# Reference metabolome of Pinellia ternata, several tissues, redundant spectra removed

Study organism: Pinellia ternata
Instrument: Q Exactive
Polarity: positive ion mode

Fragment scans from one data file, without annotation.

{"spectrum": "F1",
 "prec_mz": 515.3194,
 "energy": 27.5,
 "msms": [[69.332, 2], [515.319, 100]]}

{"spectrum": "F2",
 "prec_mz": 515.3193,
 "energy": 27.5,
 "msms": [[86.946, 1], [203.053, 1], [506.176, 1], [515.319, 100]]}

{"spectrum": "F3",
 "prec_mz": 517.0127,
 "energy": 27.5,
 "msms": [[136.940, 9], [148.940, 3], [166.951, 3], [174.896, 100], [381.079, 6], [419.035, 7]]}

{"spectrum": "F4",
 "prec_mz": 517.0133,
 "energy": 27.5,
 "msms": [[70.066, 3], [72.082, 3], [87.045, 2], [94.930, 7], [104.071, 4], [112.076, 4], [112.896, 5], [136.940, 6], [174.896, 100], [248.897, 4], [381.078, 6], [419.036, 5], [517.013, 3]]}

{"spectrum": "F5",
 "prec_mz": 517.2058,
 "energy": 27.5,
 "msms": [[56.966, 2], [69.071, 2], [70.066, 60], [72.082, 2], [81.070, 1], [84.961, 1], [86.097, 23], [98.976, 7], [110.976, 2], [114.092, 1], [116.986, 3], [128.986, 2], [143.002, 1], [158.997, 1], [203.095, 1], [219.018, 5], [237.028, 5], [245.107, 1], [263.139, 36], [271.122, 1], [373.153, 5], [376.224, 2], [391.164, 6], [415.165, 6], [433.175, 5], [457.175, 2], [517.205, 100]]}

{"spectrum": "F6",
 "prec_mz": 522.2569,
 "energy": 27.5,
 "msms": [[62.983, 2], [124.938, 67], [142.948, 14], [151.076, 2], [167.980, 36], [181.086, 2], [185.990, 14], [198.974, 3], [337.273, 1], [461.204, 10], [479.212, 4], [522.257, 100]]}

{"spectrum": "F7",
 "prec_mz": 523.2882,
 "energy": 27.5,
 "msms": [[93.870, 1], [97.877, 1], [352.108, 1], [523.288, 100]]}

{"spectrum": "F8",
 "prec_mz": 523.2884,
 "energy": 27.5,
 "msms": [[69.283, 1], [334.244, 1], [523.288, 100]]}

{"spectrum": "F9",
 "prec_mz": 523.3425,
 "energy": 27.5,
 "msms": [[60.057, 12], [70.066, 16], [116.071, 9], [130.098, 4], [158.092, 5], [175.119, 100], [349.232, 2]]}

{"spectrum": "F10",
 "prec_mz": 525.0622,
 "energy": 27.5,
 "msms": [[182.946, 100], [381.079, 8]]}

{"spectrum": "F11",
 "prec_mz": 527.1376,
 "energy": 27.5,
 "msms": [[69.034, 1], [70.066, 4], [72.082, 1], [84.045, 1], [84.081, 1], [85.029, 1], [86.097, 1], [97.029, 1], [110.072, 1], [123.044, 1], [127.039, 1], [129.102, 1], [185.042, 14], [203.032, 1], [203.053, 3], [259.078, 1], [346.237, 3], [347.095, 22], [347.241, 1], [364.248, 1], [365.084, 6], [527.137, 100]]}

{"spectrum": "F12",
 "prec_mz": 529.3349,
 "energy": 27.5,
 "msms": [[67.055, 1], [72.081, 1], [81.071, 1], [93.070, 1], [95.086, 1], [105.071, 1], [107.086, 1], [119.086, 1], [203.053, 1], [349.273, 1], [485.288, 1], [511.340, 1], [529.334, 100]]}

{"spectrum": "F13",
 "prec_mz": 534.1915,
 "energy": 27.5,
 "msms": [[56.966, 54], [165.023, 2], [176.038, 11], [178.054, 23], [183.033, 4], [194.049, 4], [196.065, 17], [201.044, 5], [204.033, 6], [222.044, 45], [240.054, 41], [351.098, 2], [369.112, 100], [370.115, 2], [387.122, 10]]}

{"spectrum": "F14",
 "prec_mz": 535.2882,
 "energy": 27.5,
 "msms": [[67.055, 1], [158.860, 1], [166.879, 1], [167.056, 2], [239.095, 1], [259.081, 1], [290.723, 1], [299.062, 3], [535.288, 100]]}

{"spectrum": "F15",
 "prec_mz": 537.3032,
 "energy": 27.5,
 "msms": [[69.194, 2], [537.303, 100]]}

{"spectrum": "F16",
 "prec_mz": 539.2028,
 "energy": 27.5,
 "msms": [[169.094, 7], [171.109, 20], [172.093, 4], [173.077, 4], [179.090, 4], [187.104, 3], [189.120, 16], [197.076, 3], [197.089, 6], [197.102, 5], [203.052, 4], [209.077, 9], [215.099, 87], [216.083, 5], [233.109, 34], [239.099, 14], [251.100, 7], [257.109, 100], [269.110, 5], [275.120, 9], [281.110, 4], [287.120, 9], [311.120, 4], [317.130, 24], [359.141, 18], [365.105, 15], [377.152, 7], [539.203, 4]]}

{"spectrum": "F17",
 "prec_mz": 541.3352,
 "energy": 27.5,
 "msms": [[69.213, 1], [541.335, 100]]}

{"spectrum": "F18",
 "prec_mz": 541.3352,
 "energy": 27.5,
 "msms": [[67.055, 1], [81.070, 1], [203.053, 1], [224.130, 1], [541.335, 100]]}

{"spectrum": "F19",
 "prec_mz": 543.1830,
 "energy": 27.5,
 "msms": [[70.066, 1], [185.042, 1], [219.101, 1], [220.106, 1], [221.107, 1], [381.129, 2], [513.174, 1], [543.183, 100]]}

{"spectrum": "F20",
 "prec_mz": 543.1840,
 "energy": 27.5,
 "msms": [[70.066, 1], [185.044, 1], [203.052, 1], [362.268, 1], [363.274, 1], [381.281, 1], [469.246, 1], [525.324, 1], [543.183, 100]]}

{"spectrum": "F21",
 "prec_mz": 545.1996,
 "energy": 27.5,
 "msms": [[70.066, 1], [86.097, 3], [147.089, 1], [350.185, 1], [471.967, 1], [545.198, 100]]}

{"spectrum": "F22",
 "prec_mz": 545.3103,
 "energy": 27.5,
 "msms": [[60.056, 2], [70.066, 7], [155.067, 2], [171.109, 5], [173.077, 4], [175.119, 9], [179.091, 2], [189.119, 4], [197.102, 7], [215.099, 6], [224.124, 3], [240.120, 6], [251.135, 11], [252.120, 2], [269.146, 60], [270.130, 3], [293.157, 3], [294.142, 4], [311.168, 26], [336.162, 2], [353.190, 7], [371.200, 100], [372.202, 3]]}

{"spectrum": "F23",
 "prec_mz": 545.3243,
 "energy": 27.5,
 "msms": [[51.981, 5], [68.897, 6], [93.071, 8], [95.086, 7], [96.041, 7], [370.440, 6], [527.378, 9], [545.320, 100]]}

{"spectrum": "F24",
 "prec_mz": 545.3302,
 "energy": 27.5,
 "msms": [[70.066, 1], [86.097, 1], [97.029, 1], [383.279, 1], [545.330, 100]]}

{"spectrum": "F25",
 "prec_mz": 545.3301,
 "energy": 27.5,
 "msms": [[70.066, 1], [71.050, 1], [72.082, 1], [81.071, 1], [85.029, 1], [86.097, 1], [127.039, 1], [383.278, 1], [545.330, 100]]}

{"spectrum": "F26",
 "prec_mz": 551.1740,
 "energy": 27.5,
 "msms": [[70.066, 4], [85.029, 2], [86.097, 3], [95.086, 2], [171.005, 2], [184.074, 2], [185.043, 4], [245.079, 31], [329.084, 100], [330.088, 3], [507.332, 3], [551.174, 89]]}

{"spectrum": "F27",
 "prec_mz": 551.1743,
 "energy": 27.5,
 "msms": [[70.066, 3], [81.071, 2], [86.097, 2], [93.070, 2], [95.087, 2], [171.005, 3], [184.074, 3], [185.043, 6], [245.079, 32], [267.085, 4], [329.084, 100], [330.089, 2], [507.330, 4], [551.174, 95]]}

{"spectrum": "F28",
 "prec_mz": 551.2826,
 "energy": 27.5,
 "msms": [[57.071, 1], [184.073, 1], [203.054, 1], [259.079, 1], [331.098, 1], [389.231, 2], [446.455, 1], [546.906, 1], [551.283, 100]]}

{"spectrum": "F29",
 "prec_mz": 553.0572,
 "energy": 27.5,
 "msms": [[210.941, 100], [381.079, 12]]}

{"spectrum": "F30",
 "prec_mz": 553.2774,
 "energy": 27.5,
 "msms": [[56.966, 1], [98.976, 2], [112.992, 1], [293.056, 1], [317.180, 3], [335.187, 1], [400.702, 1], [463.427, 1], [553.277, 100]]}

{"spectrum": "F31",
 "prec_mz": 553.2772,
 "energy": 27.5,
 "msms": [[98.976, 2], [109.965, 1], [317.180, 2], [335.664, 1], [426.447, 1], [532.474, 1], [553.277, 100]]}

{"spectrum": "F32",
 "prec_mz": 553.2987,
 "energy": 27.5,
 "msms": [[391.244, 2], [553.298, 100]]}

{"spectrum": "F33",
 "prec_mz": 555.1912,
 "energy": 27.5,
 "msms": [[195.065, 3], [196.048, 17], [212.853, 14], [212.939, 6], [213.075, 100], [231.077, 4], [381.078, 9]]}

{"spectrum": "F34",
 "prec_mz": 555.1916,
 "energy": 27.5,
 "msms": [[170.060, 4], [171.045, 5], [187.086, 2], [188.070, 2], [189.055, 4], [195.065, 3], [196.048, 20], [207.065, 2], [212.854, 6], [212.939, 2], [213.075, 100], [214.050, 4], [231.077, 35], [232.060, 3], [249.087, 9], [253.056, 2], [261.030, 2], [273.088, 17], [285.086, 2], [291.097, 2], [303.098, 4], [333.108, 5], [375.119, 6], [381.078, 10], [409.156, 3]]}

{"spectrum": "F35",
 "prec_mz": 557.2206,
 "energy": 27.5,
 "msms": [[70.066, 1], [317.084, 1], [403.122, 1], [425.179, 2], [557.220, 100]]}

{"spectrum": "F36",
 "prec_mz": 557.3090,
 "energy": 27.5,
 "msms": [[55.913, 1], [67.055, 1], [89.060, 1], [283.265, 1], [300.291, 2], [554.040, 1], [557.308, 100]]}

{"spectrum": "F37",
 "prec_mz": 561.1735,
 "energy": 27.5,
 "msms": [[84.045, 4], [99.073, 4], [450.690, 4], [470.172, 4], [561.172, 100]]}

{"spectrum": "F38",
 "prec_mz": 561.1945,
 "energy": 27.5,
 "msms": [[70.066, 1], [72.082, 1], [83.011, 1], [86.097, 1], [95.011, 2], [113.021, 3], [131.049, 1], [167.032, 1], [172.805, 1], [185.042, 6], [185.057, 1], [201.037, 1], [202.061, 5], [203.052, 1], [348.927, 1], [365.122, 1], [561.194, 100]]}

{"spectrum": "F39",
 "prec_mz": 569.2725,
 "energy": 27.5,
 "msms": [[56.966, 1], [98.976, 1], [112.991, 1], [131.002, 2], [143.001, 1], [149.012, 1], [154.164, 1], [158.997, 1], [275.044, 1], [293.056, 2], [311.065, 1], [315.164, 1], [333.173, 2], [351.187, 1], [393.198, 1], [441.411, 1], [467.036, 1], [523.251, 2], [569.272, 100]]}

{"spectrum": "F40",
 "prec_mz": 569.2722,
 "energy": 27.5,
 "msms": [[56.966, 1], [58.003, 1], [98.976, 1], [110.977, 1], [112.991, 1], [128.985, 1], [131.002, 1], [149.012, 1], [158.997, 1], [170.855, 1], [275.043, 1], [293.054, 1], [315.162, 1], [333.172, 3], [351.183, 1], [569.272, 100]]}

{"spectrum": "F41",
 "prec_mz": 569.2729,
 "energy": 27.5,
 "msms": [[69.956, 3], [69.959, 7], [143.938, 2], [174.037, 3], [333.173, 4], [410.333, 2], [569.270, 100]]}

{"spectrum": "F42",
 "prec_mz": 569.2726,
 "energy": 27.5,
 "msms": [[56.966, 1], [104.993, 1], [131.002, 1], [293.053, 1], [333.174, 3], [351.182, 1], [371.783, 1], [569.272, 100]]}

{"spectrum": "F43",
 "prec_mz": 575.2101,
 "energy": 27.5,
 "msms": [[63.017, 1], [70.066, 1], [132.086, 1], [575.210, 100]]}

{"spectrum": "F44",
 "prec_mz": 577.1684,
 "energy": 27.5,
 "msms": [[70.066, 5], [84.081, 1], [98.976, 2], [131.049, 5], [133.968, 1], [146.073, 5], [161.096, 4], [295.060, 4], [335.092, 2], [349.073, 2], [361.063, 2], [379.082, 2], [457.115, 2], [577.168, 100]]}

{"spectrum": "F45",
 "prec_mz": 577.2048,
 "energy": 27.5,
 "msms": [[51.824, 1], [69.394, 5], [170.984, 1], [198.118, 1], [577.204, 100]]}

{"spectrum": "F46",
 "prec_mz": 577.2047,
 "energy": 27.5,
 "msms": [[80.949, 1], [100.113, 1], [109.897, 1], [331.156, 1], [406.407, 1], [463.328, 1], [577.205, 100]]}

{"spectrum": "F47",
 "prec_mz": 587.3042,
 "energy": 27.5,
 "msms": [[70.066, 1], [86.097, 1], [100.113, 1], [203.053, 1], [259.079, 1], [425.205, 1], [425.259, 2], [431.190, 1], [517.227, 1], [569.127, 1], [587.304, 100]]}

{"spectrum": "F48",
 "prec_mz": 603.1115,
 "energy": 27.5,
 "msms": [[357.028, 19], [363.017, 8], [367.049, 6], [369.029, 9], [371.044, 21], [375.041, 7], [381.028, 47], [387.038, 14], [393.027, 11], [395.044, 6], [399.038, 31], [401.055, 6], [411.039, 29], [413.055, 7], [417.048, 8], [423.038, 11], [429.050, 14], [441.049, 39], [453.049, 18], [459.058, 8], [471.060, 26], [483.060, 9], [501.071, 7], [513.071, 23], [531.081, 9], [543.081, 23], [585.101, 16], [603.110, 100]]}

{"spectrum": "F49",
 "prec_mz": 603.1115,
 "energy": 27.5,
 "msms": [[353.033, 5], [357.028, 17], [363.016, 6], [369.026, 7], [371.043, 19], [375.039, 7], [381.028, 40], [383.041, 6], [387.039, 12], [393.029, 6], [395.043, 7], [399.038, 30], [401.056, 5], [411.039, 26], [413.056, 6], [417.052, 6], [423.039, 10], [429.050, 13], [441.050, 31], [453.049, 14], [459.061, 8], [471.061, 18], [483.063, 10], [513.071, 23], [531.080, 8], [543.082, 18], [585.100, 16], [603.111, 100]]}

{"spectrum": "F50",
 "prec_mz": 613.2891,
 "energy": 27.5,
 "msms": [[56.966, 31], [98.976, 78], [110.976, 6], [112.991, 33], [116.986, 33], [128.986, 6], [131.002, 45], [134.996, 9], [143.001, 11], [149.012, 28], [158.996, 39], [161.012, 7], [173.012, 9], [177.007, 38], [191.023, 9], [199.028, 9], [203.023, 6], [219.017, 10], [237.028, 7], [275.044, 22], [293.054, 60], [311.065, 12], [316.071, 9], [317.179, 100], [335.189, 36], [358.205, 12], [377.198, 9], [553.268, 86]]}

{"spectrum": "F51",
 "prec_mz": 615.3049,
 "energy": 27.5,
 "msms": [[56.966, 35], [98.920, 7], [98.976, 83], [112.991, 29], [116.986, 33], [128.986, 7], [131.002, 41], [134.997, 11], [143.002, 9], [149.012, 31], [158.997, 38], [161.012, 9], [173.013, 7], [177.007, 38], [191.023, 9], [199.027, 11], [200.024, 6], [237.029, 7], [275.044, 14], [293.054, 44], [311.064, 14], [316.070, 11], [319.194, 45], [337.205, 73], [360.220, 9], [379.216, 25], [539.315, 6], [555.284, 100]]}
